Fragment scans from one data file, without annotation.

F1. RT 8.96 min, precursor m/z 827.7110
MZ 67.0544; height 1 / MZ 69.0701; height 2 / MZ 71.0857; height 2 / MZ 81.0700; height 2 / MZ 83.0856; height 1 /
MZ 95.0856; height 2 / MZ 549.4883; height 2 / MZ 571.4694; height 5 / MZ 573.4849; height 2 / MZ 827.7100; height 100

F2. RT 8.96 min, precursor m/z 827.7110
MZ 71.0857; height 2 / MZ 81.0700; height 2 / MZ 95.0857; height 2 / MZ 571.4704; height 5 / MZ 827.7097; height 100

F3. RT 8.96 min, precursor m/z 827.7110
MZ 95.0858; height 2 / MZ 571.4695; height 5 / MZ 827.7105; height 100

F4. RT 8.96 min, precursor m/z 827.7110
MZ 571.4692; height 5 / MZ 827.7113; height 100

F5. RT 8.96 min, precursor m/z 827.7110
MZ 571.4707; height 5 / MZ 827.7114; height 100

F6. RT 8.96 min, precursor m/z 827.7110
MZ 827.7114; height 100

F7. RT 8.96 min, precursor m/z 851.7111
MZ 67.0544; height 2 / MZ 69.0700; height 3 / MZ 81.0700; height 3 / MZ 83.0856; height 2 / MZ 95.0856; height 3 /
MZ 121.1013; height 2 / MZ 569.4539; height 2 / MZ 575.5035; height 2 / MZ 597.4853; height 5 / MZ 851.7108; height 100

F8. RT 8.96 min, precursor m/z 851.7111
MZ 67.0544; height 3 / MZ 69.0700; height 4 / MZ 81.0700; height 3 / MZ 83.0856; height 3 / MZ 95.0856; height 3 /
MZ 97.1013; height 2 / MZ 121.1013; height 2 / MZ 569.4540; height 2 / MZ 597.4857; height 5 / MZ 851.7110; height 100

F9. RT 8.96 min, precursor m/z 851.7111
MZ 121.1013; height 1 / MZ 135.1170; height 1 / MZ 569.4537; height 1 / MZ 575.5038; height 1 / MZ 597.4854; height 2 /
MZ 851.7112; height 100

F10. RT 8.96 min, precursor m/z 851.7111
MZ 67.0544; height 3 / MZ 69.0701; height 4 / MZ 81.0700; height 4 / MZ 83.0857; height 3 / MZ 95.0857; height 3 /
MZ 121.1014; height 2 / MZ 569.4543; height 2 / MZ 575.5042; height 2 / MZ 597.4859; height 6 / MZ 851.7112; height 100

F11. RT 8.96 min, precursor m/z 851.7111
MZ 67.0544; height 2 / MZ 69.0700; height 3 / MZ 81.0700; height 3 / MZ 83.0856; height 2 / MZ 95.0857; height 2 /
MZ 121.1013; height 2 / MZ 569.4539; height 2 / MZ 575.5043; height 2 / MZ 597.4857; height 5 / MZ 851.7112; height 100

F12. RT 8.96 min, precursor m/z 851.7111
MZ 67.0544; height 2 / MZ 69.0701; height 3 / MZ 81.0700; height 3 / MZ 83.0857; height 2 / MZ 95.0857; height 3 /
MZ 121.1014; height 2 / MZ 569.4542; height 2 / MZ 575.5042; height 2 / MZ 597.4858; height 5 / MZ 851.7114; height 100

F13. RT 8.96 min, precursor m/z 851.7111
MZ 67.0544; height 2 / MZ 69.0700; height 3 / MZ 81.0700; height 3 / MZ 83.0857; height 2 / MZ 95.0857; height 3 /
MZ 97.1013; height 2 / MZ 121.1014; height 2 / MZ 569.4542; height 2 / MZ 597.4860; height 5 / MZ 851.7114; height 100

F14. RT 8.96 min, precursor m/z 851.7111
MZ 67.0544; height 2 / MZ 69.0700; height 3 / MZ 81.0700; height 3 / MZ 83.0856; height 2 / MZ 95.0856; height 3 /
MZ 97.1013; height 1 / MZ 121.1013; height 2 / MZ 569.4542; height 2 / MZ 597.4854; height 5 / MZ 851.7110; height 100

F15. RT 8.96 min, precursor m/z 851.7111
MZ 67.0544; height 2 / MZ 69.0701; height 3 / MZ 81.0700; height 2 / MZ 83.0856; height 2 / MZ 95.0857; height 2 /
MZ 121.1013; height 1 / MZ 569.4543; height 2 / MZ 575.5042; height 1 / MZ 597.4858; height 4 / MZ 851.7113; height 100

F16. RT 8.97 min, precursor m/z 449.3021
MZ 449.3022; height 100

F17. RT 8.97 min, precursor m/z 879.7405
MZ 67.0543; height 2 / MZ 69.0700; height 2 / MZ 81.0700; height 2 / MZ 83.0855; height 2 / MZ 95.0856; height 2 /
MZ 597.4850; height 4 / MZ 625.5166; height 2 / MZ 879.7415; height 100

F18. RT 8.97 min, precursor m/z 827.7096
MZ 67.0543; height 2 / MZ 69.0699; height 2 / MZ 71.0856; height 2 / MZ 81.0699; height 2 / MZ 83.0855; height 2 /
MZ 85.1012; height 1 / MZ 95.0855; height 3 / MZ 549.4879; height 2 / MZ 571.4689; height 5 / MZ 827.7096; height 100

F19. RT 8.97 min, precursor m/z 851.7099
MZ 67.0543; height 3 / MZ 69.0699; height 4 / MZ 81.0699; height 4 / MZ 83.0855; height 3 / MZ 95.0855; height 3 /
MZ 97.1011; height 2 / MZ 121.1011; height 2 / MZ 569.4532; height 2 / MZ 597.4844; height 5 / MZ 851.7097; height 100

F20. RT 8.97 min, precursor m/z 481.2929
MZ 355.2245; height 30 / MZ 481.2928; height 100

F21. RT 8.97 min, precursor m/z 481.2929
MZ 355.2248; height 28 / MZ 481.2932; height 100

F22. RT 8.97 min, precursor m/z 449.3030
MZ 449.3025; height 100

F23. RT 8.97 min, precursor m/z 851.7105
MZ 67.0543; height 2 / MZ 69.0699; height 3 / MZ 81.0699; height 2 / MZ 83.0855; height 2 / MZ 95.0855; height 2 /
MZ 121.1012; height 1 / MZ 569.4529; height 1 / MZ 575.5032; height 1 / MZ 597.4849; height 4 / MZ 851.7103; height 100

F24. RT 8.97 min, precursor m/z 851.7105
MZ 67.0544; height 2 / MZ 69.0700; height 3 / MZ 81.0699; height 3 / MZ 83.0855; height 2 / MZ 95.0856; height 3 /
MZ 121.1012; height 1 / MZ 569.4535; height 2 / MZ 575.5038; height 2 / MZ 597.4851; height 5 / MZ 851.7104; height 100

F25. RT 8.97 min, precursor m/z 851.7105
MZ 67.0544; height 2 / MZ 69.0700; height 3 / MZ 81.0700; height 3 / MZ 83.0856; height 2 / MZ 95.0856; height 3 /
MZ 121.1013; height 2 / MZ 569.4537; height 2 / MZ 575.5035; height 2 / MZ 597.4855; height 6 / MZ 851.7108; height 100

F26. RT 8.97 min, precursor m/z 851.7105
MZ 67.0544; height 2 / MZ 69.0700; height 3 / MZ 81.0700; height 3 / MZ 83.0856; height 2 / MZ 95.0856; height 3 /
MZ 121.1013; height 2 / MZ 569.4539; height 2 / MZ 575.5034; height 2 / MZ 597.4854; height 6 / MZ 851.7108; height 100

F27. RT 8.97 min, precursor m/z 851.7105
MZ 67.0544; height 2 / MZ 69.0700; height 4 / MZ 81.0700; height 3 / MZ 83.0856; height 3 / MZ 95.0856; height 3 /
MZ 121.1013; height 2 / MZ 569.4537; height 2 / MZ 575.5039; height 2 / MZ 597.4855; height 6 / MZ 851.7107; height 100

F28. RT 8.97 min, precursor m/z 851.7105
MZ 67.0543; height 2 / MZ 69.0700; height 3 / MZ 81.0699; height 3 / MZ 83.0855; height 2 / MZ 95.0855; height 3 /
MZ 121.1012; height 2 / MZ 569.4534; height 2 / MZ 575.5034; height 2 / MZ 597.4849; height 5 / MZ 851.7101; height 100

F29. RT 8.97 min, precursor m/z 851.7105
MZ 67.0544; height 2 / MZ 69.0700; height 3 / MZ 81.0700; height 3 / MZ 83.0856; height 2 / MZ 95.0856; height 3 /
MZ 121.1013; height 2 / MZ 569.4539; height 2 / MZ 575.5037; height 2 / MZ 597.4855; height 6 / MZ 851.7106; height 100

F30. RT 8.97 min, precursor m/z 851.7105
MZ 67.0544; height 2 / MZ 69.0700; height 3 / MZ 81.0700; height 3 / MZ 83.0856; height 2 / MZ 95.0856; height 2 /
MZ 121.1013; height 2 / MZ 569.4540; height 2 / MZ 575.5033; height 1 / MZ 597.4852; height 5 / MZ 851.7108; height 100

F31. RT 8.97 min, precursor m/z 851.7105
MZ 67.0543; height 2 / MZ 69.0699; height 3 / MZ 81.0699; height 3 / MZ 83.0855; height 2 / MZ 95.0855; height 2 /
MZ 121.1012; height 2 / MZ 569.4532; height 2 / MZ 575.5036; height 1 / MZ 597.4849; height 5 / MZ 851.7100; height 100

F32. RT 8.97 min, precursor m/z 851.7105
MZ 67.0544; height 2 / MZ 69.0700; height 3 / MZ 81.0700; height 3 / MZ 83.0856; height 2 / MZ 95.0856; height 2 /
MZ 121.1014; height 2 / MZ 569.4545; height 2 / MZ 575.5038; height 2 / MZ 597.4857; height 5 / MZ 851.7110; height 100

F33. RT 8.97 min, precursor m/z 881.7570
MZ 881.7568; height 100

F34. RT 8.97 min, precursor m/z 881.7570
MZ 67.0544; height 1 / MZ 69.0700; height 2 / MZ 80.9480; height 2 / MZ 81.0700; height 2 / MZ 83.0856; height 2 /
MZ 95.0857; height 2 / MZ 597.4849; height 1 / MZ 599.5009; height 2 / MZ 823.6799; height 2 / MZ 881.7590; height 100

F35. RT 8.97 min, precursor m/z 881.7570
MZ 67.0544; height 1 / MZ 69.0700; height 2 / MZ 80.9480; height 4 / MZ 81.0700; height 2 / MZ 83.0856; height 2 /
MZ 95.0856; height 2 / MZ 597.4854; height 2 / MZ 599.5007; height 2 / MZ 823.6796; height 4 / MZ 881.7596; height 100

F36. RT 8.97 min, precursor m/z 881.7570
MZ 67.0544; height 2 / MZ 69.0700; height 2 / MZ 71.0856; height 1 / MZ 80.9480; height 1 / MZ 81.0700; height 2 /
MZ 83.0856; height 2 / MZ 95.0856; height 2 / MZ 597.4852; height 1 / MZ 599.5013; height 2 / MZ 881.7584; height 100

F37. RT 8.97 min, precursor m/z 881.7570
MZ 67.0544; height 1 / MZ 69.0700; height 2 / MZ 71.0857; height 1 / MZ 81.0700; height 2 / MZ 83.0856; height 2 /
MZ 95.0856; height 2 / MZ 597.4858; height 1 / MZ 599.5006; height 2 / MZ 627.5338; height 1 / MZ 881.7584; height 100

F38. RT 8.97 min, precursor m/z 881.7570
MZ 67.0544; height 1 / MZ 69.0700; height 2 / MZ 81.0700; height 2 / MZ 83.0856; height 1 / MZ 95.0856; height 2 /
MZ 597.4848; height 1 / MZ 599.5018; height 2 / MZ 881.7582; height 100

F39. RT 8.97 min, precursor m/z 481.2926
MZ 355.2246; height 31 / MZ 481.2928; height 100

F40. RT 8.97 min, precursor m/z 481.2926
MZ 355.2248; height 28 / MZ 481.2930; height 100

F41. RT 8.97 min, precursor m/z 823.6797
MZ 67.0544; height 2 / MZ 69.0700; height 3 / MZ 81.0700; height 3 / MZ 83.0856; height 2 / MZ 95.0856; height 3 /
MZ 97.1013; height 1 / MZ 121.1013; height 2 / MZ 547.4725; height 2 / MZ 569.4541; height 7 / MZ 823.6794; height 100

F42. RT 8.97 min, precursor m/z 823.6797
MZ 67.0544; height 3 / MZ 69.0700; height 4 / MZ 81.0699; height 4 / MZ 83.0855; height 3 / MZ 95.0856; height 3 /
MZ 97.1012; height 2 / MZ 121.1012; height 2 / MZ 547.4722; height 2 / MZ 569.4540; height 8 / MZ 823.6791; height 100

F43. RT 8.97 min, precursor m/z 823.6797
MZ 67.0544; height 3 / MZ 69.0700; height 4 / MZ 81.0700; height 4 / MZ 83.0856; height 2 / MZ 95.0856; height 3 /
MZ 97.1013; height 2 / MZ 121.1013; height 2 / MZ 547.4727; height 2 / MZ 569.4545; height 8 / MZ 823.6797; height 100

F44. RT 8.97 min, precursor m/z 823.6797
MZ 67.0544; height 3 / MZ 69.0700; height 4 / MZ 81.0700; height 4 / MZ 83.0856; height 3 / MZ 95.0856; height 3 /
MZ 97.1013; height 2 / MZ 121.1013; height 2 / MZ 547.4727; height 2 / MZ 569.4542; height 8 / MZ 823.6793; height 100

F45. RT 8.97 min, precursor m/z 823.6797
MZ 67.0544; height 2 / MZ 69.0700; height 3 / MZ 81.0700; height 3 / MZ 83.0856; height 2 / MZ 95.0856; height 2 /
MZ 121.1013; height 2 / MZ 135.1169; height 1 / MZ 547.4728; height 2 / MZ 569.4542; height 6 / MZ 823.6793; height 100

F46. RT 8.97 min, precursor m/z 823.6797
MZ 67.0544; height 3 / MZ 69.0700; height 4 / MZ 81.0700; height 4 / MZ 83.0856; height 2 / MZ 95.0856; height 3 /
MZ 121.1012; height 2 / MZ 135.1170; height 2 / MZ 547.4727; height 2 / MZ 569.4543; height 8 / MZ 823.6792; height 100

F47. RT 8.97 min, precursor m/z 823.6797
MZ 67.0544; height 2 / MZ 69.0700; height 3 / MZ 81.0700; height 3 / MZ 83.0856; height 2 / MZ 95.0856; height 2 /
MZ 97.1013; height 1 / MZ 121.1012; height 2 / MZ 547.4725; height 2 / MZ 569.4542; height 7 / MZ 823.6795; height 100

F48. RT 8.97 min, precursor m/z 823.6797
MZ 67.0544; height 2 / MZ 69.0700; height 3 / MZ 81.0700; height 3 / MZ 83.0856; height 2 / MZ 95.0856; height 3 /
MZ 97.1014; height 1 / MZ 121.1013; height 2 / MZ 547.4725; height 2 / MZ 569.4546; height 7 / MZ 823.6798; height 100

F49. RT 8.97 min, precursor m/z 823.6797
MZ 67.0544; height 2 / MZ 69.0700; height 3 / MZ 81.0701; height 3 / MZ 83.0857; height 2 / MZ 95.0857; height 3 /
MZ 97.1013; height 1 / MZ 121.1014; height 2 / MZ 547.4735; height 2 / MZ 569.4543; height 7 / MZ 823.6799; height 100

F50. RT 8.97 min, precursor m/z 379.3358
MZ 57.0701; height 11 / MZ 69.0700; height 54 / MZ 83.0856; height 17 / MZ 125.1326; height 18 / MZ 145.1014; height 12 /
MZ 159.1171; height 12 / MZ 253.1954; height 12 / MZ 379.3354; height 100

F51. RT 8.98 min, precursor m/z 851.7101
MZ 67.0536; height 2 / MZ 69.0692; height 3 / MZ 81.0699; height 3 / MZ 83.0855; height 2 / MZ 95.0855; height 3 /
MZ 97.1012; height 2 / MZ 121.1012; height 2 / MZ 569.4532; height 2 / MZ 597.4848; height 5 / MZ 851.7100; height 100

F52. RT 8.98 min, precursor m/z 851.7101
MZ 67.0543; height 3 / MZ 69.0699; height 4 / MZ 81.0699; height 4 / MZ 83.0855; height 3 / MZ 95.0855; height 3 /
MZ 97.1012; height 2 / MZ 121.1012; height 2 / MZ 569.4533; height 2 / MZ 597.4846; height 5 / MZ 851.7096; height 100

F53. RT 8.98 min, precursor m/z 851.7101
MZ 67.0536; height 3 / MZ 69.0692; height 4 / MZ 81.0699; height 3 / MZ 83.0855; height 3 / MZ 95.0855; height 3 /
MZ 97.1012; height 2 / MZ 121.1012; height 2 / MZ 569.4531; height 2 / MZ 597.4847; height 5 / MZ 851.7098; height 100

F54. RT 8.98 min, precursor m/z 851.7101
MZ 67.0535; height 2 / MZ 69.0691; height 4 / MZ 81.0690; height 3 / MZ 83.0855; height 3 / MZ 95.0855; height 3 /
MZ 121.1012; height 2 / MZ 135.1168; height 2 / MZ 569.4529; height 2 / MZ 597.4848; height 5 / MZ 851.7101; height 100

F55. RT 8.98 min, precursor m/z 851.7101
MZ 67.0544; height 2 / MZ 69.0700; height 3 / MZ 81.0700; height 3 / MZ 83.0856; height 2 / MZ 95.0856; height 3 /
MZ 121.1012; height 2 / MZ 569.4533; height 2 / MZ 575.5039; height 2 / MZ 597.4854; height 5 / MZ 851.7105; height 100

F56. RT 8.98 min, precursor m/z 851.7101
MZ 67.0543; height 2 / MZ 69.0700; height 3 / MZ 81.0699; height 3 / MZ 83.0855; height 2 / MZ 95.0855; height 2 /
MZ 97.1012; height 2 / MZ 121.1012; height 2 / MZ 569.4539; height 2 / MZ 597.4847; height 5 / MZ 851.7102; height 100

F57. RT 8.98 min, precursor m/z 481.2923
MZ 325.2131; height 1 / MZ 355.2242; height 30 / MZ 481.2923; height 100

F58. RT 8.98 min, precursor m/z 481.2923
MZ 355.2243; height 27 / MZ 481.2925; height 100

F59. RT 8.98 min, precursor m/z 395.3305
MZ 57.0701; height 12 / MZ 69.0699; height 70 / MZ 83.0855; height 21 / MZ 125.1325; height 19 / MZ 251.1795; height 11 /
MZ 311.2366; height 14 / MZ 377.3197; height 17 / MZ 395.3298; height 100

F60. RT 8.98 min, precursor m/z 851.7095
MZ 67.0543; height 3 / MZ 69.0699; height 4 / MZ 81.0698; height 4 / MZ 83.0854; height 3 / MZ 95.0854; height 3 /
MZ 121.1011; height 2 / MZ 135.1167; height 2 / MZ 569.4530; height 2 / MZ 597.4844; height 6 / MZ 851.7094; height 100

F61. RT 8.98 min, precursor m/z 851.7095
MZ 67.0543; height 3 / MZ 69.0699; height 4 / MZ 81.0698; height 4 / MZ 83.0854; height 3 / MZ 95.0854; height 3 /
MZ 121.1011; height 2 / MZ 569.4529; height 2 / MZ 575.5029; height 2 / MZ 597.4842; height 6 / MZ 851.7092; height 100

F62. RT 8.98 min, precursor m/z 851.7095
MZ 67.0543; height 2 / MZ 69.0699; height 3 / MZ 81.0699; height 3 / MZ 83.0855; height 2 / MZ 95.0855; height 2 /
MZ 121.1012; height 1 / MZ 569.4532; height 2 / MZ 575.5029; height 2 / MZ 597.4847; height 5 / MZ 851.7097; height 100

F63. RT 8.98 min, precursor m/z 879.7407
MZ 377.3202; height 19 / MZ 379.3359; height 27 / MZ 481.2924; height 39 / MZ 823.6793; height 100 / MZ 824.6824; height 57 /
MZ 825.6857; height 19 / MZ 851.7100; height 67 / MZ 852.7132; height 39 / MZ 853.7216; height 25 / MZ 879.7408; height 21

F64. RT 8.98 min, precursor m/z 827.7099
MZ 67.0544; height 1 / MZ 69.0700; height 1 / MZ 71.0856; height 2 / MZ 81.0699; height 2 / MZ 83.0856; height 1 /
MZ 85.1012; height 1 / MZ 95.0856; height 2 / MZ 549.4875; height 1 / MZ 571.4690; height 4 / MZ 827.7091; height 100

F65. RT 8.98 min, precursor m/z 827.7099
MZ 71.0856; height 2 / MZ 81.0699; height 2 / MZ 95.0855; height 2 / MZ 571.4696; height 5 / MZ 827.7095; height 100

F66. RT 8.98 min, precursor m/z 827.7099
MZ 71.0856; height 2 / MZ 81.0699; height 2 / MZ 95.0856; height 3 / MZ 571.4690; height 5 / MZ 827.7097; height 100

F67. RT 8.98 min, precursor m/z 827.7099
MZ 571.4695; height 4 / MZ 827.7105; height 100

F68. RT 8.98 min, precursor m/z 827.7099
MZ 571.4690; height 5 / MZ 827.7101; height 100

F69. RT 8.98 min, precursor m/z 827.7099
MZ 571.4698; height 5 / MZ 827.7104; height 100

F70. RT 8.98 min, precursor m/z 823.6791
MZ 67.0543; height 3 / MZ 69.0699; height 4 / MZ 81.0699; height 4 / MZ 83.0855; height 3 / MZ 95.0855; height 3 /
MZ 121.1012; height 2 / MZ 135.1168; height 2 / MZ 547.4721; height 3 / MZ 569.4537; height 8 / MZ 823.6786; height 100

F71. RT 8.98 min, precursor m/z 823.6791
MZ 67.0544; height 3 / MZ 69.0700; height 4 / MZ 81.0699; height 4 / MZ 83.0855; height 3 / MZ 95.0855; height 3 /
MZ 121.1012; height 2 / MZ 135.1169; height 2 / MZ 547.4719; height 3 / MZ 569.4538; height 9 / MZ 823.6788; height 100

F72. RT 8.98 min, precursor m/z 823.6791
MZ 67.0543; height 3 / MZ 69.0700; height 4 / MZ 81.0699; height 4 / MZ 83.0855; height 3 / MZ 95.0855; height 3 /
MZ 97.1012; height 2 / MZ 121.1012; height 2 / MZ 547.4720; height 3 / MZ 569.4539; height 9 / MZ 823.6788; height 100

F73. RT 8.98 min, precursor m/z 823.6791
MZ 67.0544; height 3 / MZ 69.0700; height 4 / MZ 81.0699; height 4 / MZ 83.0856; height 3 / MZ 95.0856; height 3 /
MZ 97.1012; height 2 / MZ 121.1012; height 2 / MZ 547.4724; height 3 / MZ 569.4539; height 8 / MZ 823.6791; height 100

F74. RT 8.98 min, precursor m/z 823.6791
MZ 67.0544; height 2 / MZ 69.0700; height 3 / MZ 81.0699; height 3 / MZ 83.0855; height 2 / MZ 95.0856; height 3 /
MZ 121.1012; height 2 / MZ 135.1169; height 1 / MZ 547.4721; height 2 / MZ 569.4540; height 7 / MZ 823.6790; height 100

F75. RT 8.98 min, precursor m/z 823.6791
MZ 67.0544; height 2 / MZ 69.0700; height 3 / MZ 81.0699; height 3 / MZ 83.0856; height 2 / MZ 95.0856; height 3 /
MZ 97.1012; height 2 / MZ 121.1012; height 2 / MZ 547.4721; height 2 / MZ 569.4542; height 8 / MZ 823.6791; height 100

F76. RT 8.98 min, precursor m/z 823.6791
MZ 67.0543; height 2 / MZ 69.0700; height 3 / MZ 81.0699; height 3 / MZ 83.0856; height 2 / MZ 95.0855; height 3 /
MZ 97.1012; height 1 / MZ 121.1012; height 2 / MZ 547.4727; height 2 / MZ 569.4536; height 7 / MZ 823.6788; height 100

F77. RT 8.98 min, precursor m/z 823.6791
MZ 67.0543; height 2 / MZ 69.0700; height 3 / MZ 81.0700; height 3 / MZ 83.0855; height 2 / MZ 95.0855; height 2 /
MZ 121.1012; height 2 / MZ 135.1170; height 1 / MZ 547.4717; height 2 / MZ 569.4542; height 7 / MZ 823.6791; height 100

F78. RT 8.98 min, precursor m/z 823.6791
MZ 67.0544; height 2 / MZ 69.0700; height 2 / MZ 81.0699; height 3 / MZ 83.0855; height 2 / MZ 95.0855; height 2 /
MZ 547.4722; height 2 / MZ 569.4537; height 6 / MZ 823.6790; height 100

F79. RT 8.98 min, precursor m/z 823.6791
MZ 569.4539; height 6 / MZ 823.6785; height 100

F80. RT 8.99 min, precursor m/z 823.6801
MZ 67.0544; height 2 / MZ 69.0700; height 3 / MZ 81.0700; height 3 / MZ 83.0856; height 2 / MZ 95.0856; height 3 /
MZ 121.1013; height 2 / MZ 135.1170; height 2 / MZ 547.4725; height 3 / MZ 569.4543; height 9 / MZ 823.6796; height 100

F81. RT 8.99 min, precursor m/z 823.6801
MZ 67.0544; height 3 / MZ 69.0700; height 4 / MZ 81.0700; height 4 / MZ 83.0856; height 3 / MZ 95.0856; height 3 /
MZ 121.1013; height 2 / MZ 135.1170; height 2 / MZ 547.4728; height 3 / MZ 569.4545; height 9 / MZ 823.6797; height 100

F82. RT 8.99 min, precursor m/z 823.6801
MZ 67.0544; height 3 / MZ 69.0700; height 4 / MZ 81.0700; height 4 / MZ 83.0856; height 3 / MZ 95.0856; height 3 /
MZ 97.1013; height 2 / MZ 121.1013; height 2 / MZ 547.4725; height 3 / MZ 569.4543; height 9 / MZ 823.6796; height 100

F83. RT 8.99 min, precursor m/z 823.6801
MZ 67.0544; height 4 / MZ 69.0701; height 5 / MZ 81.0700; height 4 / MZ 83.0856; height 3 / MZ 95.0857; height 4 /
MZ 121.1014; height 3 / MZ 135.1170; height 2 / MZ 547.4728; height 3 / MZ 569.4547; height 9 / MZ 823.6796; height 100

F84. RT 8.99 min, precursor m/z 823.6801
MZ 67.0544; height 2 / MZ 69.0700; height 3 / MZ 81.0700; height 3 / MZ 83.0856; height 2 / MZ 95.0856; height 3 /
MZ 97.1013; height 2 / MZ 121.1013; height 2 / MZ 547.4728; height 2 / MZ 569.4545; height 8 / MZ 823.6796; height 100

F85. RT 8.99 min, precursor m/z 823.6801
MZ 67.0544; height 2 / MZ 69.0701; height 3 / MZ 81.0700; height 3 / MZ 83.0856; height 2 / MZ 95.0857; height 3 /
MZ 97.1013; height 2 / MZ 121.1013; height 2 / MZ 547.4729; height 2 / MZ 569.4547; height 8 / MZ 823.6801; height 100

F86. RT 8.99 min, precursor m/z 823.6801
MZ 67.0545; height 2 / MZ 69.0701; height 3 / MZ 81.0701; height 3 / MZ 83.0857; height 2 / MZ 95.0857; height 2 /
MZ 97.1013; height 1 / MZ 121.1014; height 2 / MZ 547.4735; height 2 / MZ 569.4550; height 7 / MZ 823.6802; height 100

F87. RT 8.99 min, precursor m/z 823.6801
MZ 67.0545; height 2 / MZ 69.0701; height 3 / MZ 81.0700; height 3 / MZ 83.0857; height 2 / MZ 95.0857; height 2 /
MZ 97.1014; height 1 / MZ 121.1013; height 2 / MZ 547.4731; height 2 / MZ 569.4548; height 7 / MZ 823.6801; height 100

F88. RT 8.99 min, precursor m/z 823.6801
MZ 569.4551; height 7 / MZ 823.6793; height 100

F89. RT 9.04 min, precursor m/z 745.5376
MZ 325.2138; height 7 / MZ 355.2243; height 26 / MZ 413.3025; height 14 / MZ 463.2820; height 42 / MZ 745.5379; height 100

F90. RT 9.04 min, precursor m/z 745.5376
MZ 325.2137; height 23 / MZ 355.2241; height 21 / MZ 413.3024; height 7 / MZ 463.2817; height 43 / MZ 745.5369; height 100

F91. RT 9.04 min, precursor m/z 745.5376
MZ 325.2137; height 15 / MZ 355.2244; height 22 / MZ 413.3028; height 9 / MZ 463.2818; height 43 / MZ 745.5374; height 100

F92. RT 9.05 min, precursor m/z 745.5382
MZ 745.5384; height 100

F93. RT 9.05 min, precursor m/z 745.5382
MZ 325.2140; height 16 / MZ 355.2245; height 22 / MZ 413.3028; height 9 / MZ 463.2821; height 47 / MZ 745.5379; height 100

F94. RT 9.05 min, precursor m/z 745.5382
MZ 325.2141; height 16 / MZ 355.2248; height 26 / MZ 413.3031; height 15 / MZ 463.2825; height 45 / MZ 745.5374; height 100

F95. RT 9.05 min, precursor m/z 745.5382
MZ 325.2139; height 19 / MZ 355.2245; height 26 / MZ 413.3028; height 14 / MZ 463.2821; height 47 / MZ 745.5376; height 100

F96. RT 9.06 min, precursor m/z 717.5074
MZ 325.2141; height 21 / MZ 355.2247; height 23 / MZ 385.2718; height 11 / MZ 463.2825; height 39 / MZ 497.2797; height 4 /
MZ 717.5067; height 100

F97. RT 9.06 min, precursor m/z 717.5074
MZ 355.2247; height 24 / MZ 385.2716; height 12 / MZ 463.2824; height 42 / MZ 717.5042; height 100

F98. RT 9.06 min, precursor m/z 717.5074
MZ 355.2246; height 20 / MZ 385.2719; height 11 / MZ 463.2822; height 37 / MZ 717.4982; height 100

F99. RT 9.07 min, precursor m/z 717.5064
MZ 355.2241; height 23 / MZ 385.2711; height 12 / MZ 463.2817; height 44 / MZ 717.5036; height 100

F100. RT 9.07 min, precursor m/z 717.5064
MZ 325.2137; height 26 / MZ 355.2241; height 21 / MZ 385.2711; height 9 / MZ 463.2816; height 40 / MZ 717.5035; height 100
